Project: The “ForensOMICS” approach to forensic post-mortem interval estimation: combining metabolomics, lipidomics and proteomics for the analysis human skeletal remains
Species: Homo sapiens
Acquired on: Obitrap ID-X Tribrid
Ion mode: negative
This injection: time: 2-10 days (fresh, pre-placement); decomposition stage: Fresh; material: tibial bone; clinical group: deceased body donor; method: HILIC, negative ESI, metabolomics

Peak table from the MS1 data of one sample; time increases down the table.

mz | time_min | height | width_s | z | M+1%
634.820 | 9.84 | 3.9e4 | 9 | - | -
498.914 | 9.84 | 3.0e4 | 14 | - | -
624.593 | 9.85 | 3.0e4 | 4 | - | -
828.591 | 9.86 | 1.5e5 | 5 | 1 | 56
750.575 | 9.86 | 1.1e5 | 5 | 1 | 54
758.594 | 9.86 | 1.1e5 | 4 | 1 | 57
728.536 | 9.86 | 9.8e4 | 5 | 1 | 45
687.493 | 9.86 | 7.4e4 | 5 | - | -
697.799 | 9.86 | 6.9e4 | 4 | - | -
699.630 | 9.86 | 6.9e4 | 5 | - | -
940.793 | 9.86 | 6.6e4 | 6 | 1 | 85
705.595 | 9.86 | 6.5e4 | 3 | - | -
690.602 | 9.86 | 6.4e4 | 4 | 1 | 43
692.389 | 9.86 | 5.7e4 | 4 | - | -
800.643 | 9.86 | 5.5e4 | 5 | - | -
638.831 | 9.86 | 5.2e4 | 14 | - | -
818.563 | 9.86 | 5.2e4 | 4 | - | -
804.601 | 9.86 | 4.5e4 | 4 | - | -
692.829 | 9.86 | 4.1e4 | 4 | - | -
810.600 | 9.86 | 3.7e4 | 5 | - | -
688.485 | 9.86 | 3.7e4 | 4 | - | -
698.813 | 9.86 | 3.5e4 | 4 | - | -
799.592 | 9.86 | 3.0e4 | 10 | - | -
726.538 | 9.87 | 7.8e4 | 4 | 1 | 70
693.563 | 9.87 | 6.1e4 | 4 | - | -
979.720 | 9.88 | 1.1e5 | 14 | 1 | 92
1012.792 | 9.88 | 7.8e4 | 14 | - | -
650.866 | 9.88 | 7.4e4 | 16 | - | -
744.582 | 9.88 | 4.4e4 | 4 | - | -
510.879 | 9.90 | 4.5e4 | 4 | - | -
706.818 | 9.90 | 3.3e4 | 16 | - | -
664.588 | 9.90 | 3.3e4 | 6 | - | -
640.578 | 9.91 | 1.4e5 | 4 | 1 | 45
802.579 | 9.91 | 1.3e5 | 4 | - | -
732.579 | 9.91 | 9.4e4 | 4 | - | -
520.908 | 9.91 | 9.3e4 | 16 | - | -
696.612 | 9.91 | 8.5e4 | 3 | 1 | 41
728.638 | 9.91 | 8.3e4 | 5 | 1 | 64
724.560 | 9.91 | 7.1e4 | 5 | 1 | 54
832.666 | 9.91 | 4.9e4 | 5 | - | -
560.884 | 9.91 | 4.1e4 | 14 | - | -
792.545 | 9.91 | 4.0e4 | 4 | - | -
957.647 | 9.91 | 3.7e4 | 8 | - | -
1120.885 | 9.91 | 3.6e4 | 3 | - | -
1053.797 | 9.91 | 3.5e4 | 16 | - | -
506.860 | 9.91 | 3.2e4 | 4 | - | -
578.866 | 9.91 | 3.0e4 | 14 | - | -
842.564 | 9.91 | 2.9e4 | 32 | - | -
702.637 | 9.91 | 2.9e4 | 4 | - | -
796.558 | 9.92 | 1.3e5 | 4 | 1 | 40
880.695 | 9.92 | 8.5e4 | 5 | - | -
719.566 | 9.92 | 7.5e4 | 95 | - | -
679.579 | 9.92 | 7.0e4 | 4 | 1 | 38
1045.699 | 9.92 | 7.0e4 | 10 | - | -
914.779 | 9.92 | 6.6e4 | 4 | - | -
700.522 | 9.92 | 6.3e4 | 4 | 1 | 34
1103.791 | 9.92 | 5.2e4 | 8 | 1 | 76
1077.775 | 9.92 | 5.1e4 | 12 | 1 | 68
778.588 | 9.92 | 5.0e4 | 6 | 1 | 46
831.655 | 9.92 | 4.8e4 | 3 | - | -
708.606 | 9.92 | 4.5e4 | 4 | - | -
869.663 | 9.92 | 4.5e4 | 6 | 1 | 56
1030.794 | 9.92 | 3.8e4 | 31 | - | -
661.760 | 9.92 | 3.8e4 | 5 | - | -
799.508 | 9.92 | 3.3e4 | 18 | - | -
675.389 | 9.92 | 3.3e4 | 16 | - | -
515.895 | 9.92 | 3.1e4 | 16 | - | -
671.495 | 9.93 | 4.8e4 | 4 | - | -
941.692 | 9.94 | 3.7e4 | 6 | - | -
897.679 | 9.95 | 1.0e5 | 10 | 1 | 55
909.735 | 9.95 | 5.3e4 | 19 | 1 | 53
1006.736 | 9.95 | 4.7e4 | 15 | - | -
1044.776 | 9.95 | 3.0e4 | 4 | - | -
698.628 | 9.96 | 1.1e5 | 5 | - | -
983.682 | 10.00 | 3.0e4 | 11 | 1 | 57
1046.700 | 10.02 | 4.5e4 | 18 | - | -
884.601 | 10.02 | 3.0e4 | 5 | - | -
377.300 | 10.02 | 3.0e4 | 10 | - | -
955.649 | 10.03 | 1.4e5 | 8 | - | -
416.282 | 10.03 | 7.8e4 | 15 | - | -
832.654 | 10.03 | 2.9e4 | 4 | - | -
865.587 | 10.04 | 1.2e5 | 25 | - | -
967.777 | 10.04 | 8.6e4 | 5 | 1 | 51
693.537 | 10.04 | 8.5e4 | 21 | 1 | 32
696.604 | 10.04 | 8.1e4 | 12 | - | -
359.261 | 10.04 | 7.8e4 | 6 | 1 | 23
735.543 | 10.04 | 3.5e4 | 9 | - | -
1191.922 | 10.04 | 2.9e4 | 5 | - | -
908.641 | 10.05 | 3.1e4 | 16 | - | -
932.615 | 10.05 | 3.0e4 | 8 | - | -
637.322 | 10.05 | 2.9e4 | 26 | - | -
1005.732 | 10.06 | 6.6e4 | 17 | - | -
1025.722 | 10.06 | 5.1e4 | 6 | 1 | 65
768.670 | 10.06 | 3.8e4 | 5 | - | -
723.624 | 10.06 | 3.1e4 | 11 | - | -
1009.697 | 10.06 | 3.0e4 | 6 | - | -
1046.769 | 10.07 | 3.9e4 | 3 | 1 | 50
997.788 | 10.08 | 3.3e4 | 6 | - | -
1071.716 | 10.08 | 2.9e4 | 13 | - | -
1007.751 | 10.09 | 1.5e5 | 12 | 1 | 63
